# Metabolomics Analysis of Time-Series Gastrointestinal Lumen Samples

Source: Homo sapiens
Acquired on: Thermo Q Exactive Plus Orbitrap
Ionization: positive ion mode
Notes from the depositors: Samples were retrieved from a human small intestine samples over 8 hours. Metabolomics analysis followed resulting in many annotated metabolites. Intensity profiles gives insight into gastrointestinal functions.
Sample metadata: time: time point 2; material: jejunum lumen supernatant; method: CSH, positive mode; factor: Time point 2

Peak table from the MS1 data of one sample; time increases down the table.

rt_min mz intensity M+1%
6.24 186.0541 8.1e4 -
6.25 540.8913 2.6e5 -
6.26 466.8867 1.6e5 -
6.26 346.8822 1.5e5 -
6.26 598.8501 1.5e5 -
6.26 498.9028 1.3e5 -
6.26 492.8860 9.5e4 -
6.26 644.8505 7.5e4 -
6.27 196.1599 1.5e5 -
6.27 563.4671 1.3e5 -
6.27 218.1521 8.6e4 -
6.28 354.8958 1.1e5 -
6.28 304.2622 1.0e5 -
6.28 550.8467 8.2e4 -
6.28 399.3960 8.2e4 -
6.30 568.5684 4.1e5 39
6.30 214.0713 3.1e5 -
6.30 214.0371 2.9e5 -
6.30 252.0466 2.0e5 -
6.30 237.0768 1.3e5 -
6.30 196.2195 1.1e5 -
6.30 626.3507 1.0e5 -
6.30 360.3250 9.0e4 -
6.30 488.8741 2.0e5 -
6.30 200.1927 1.8e5 -
6.30 462.8748 9.8e4 -
6.30 352.2474 9.6e4 -
6.30 556.8624 9.0e4 -
6.30 243.9424 8.3e4 -
6.30 158.0632 7.6e4 -
6.32 239.1495 1.0e5 -
6.32 416.3747 9.8e4 -
6.32 664.4596 2.6e5 -
6.32 804.5495 2.0e5 -
6.32 217.1056 1.9e5 -
6.32 258.1507 1.7e5 -
6.32 736.5448 8.4e4 -
6.32 701.4122 8.2e4 -
6.34 214.1061 4.5e5 -
6.34 210.0590 1.2e5 -
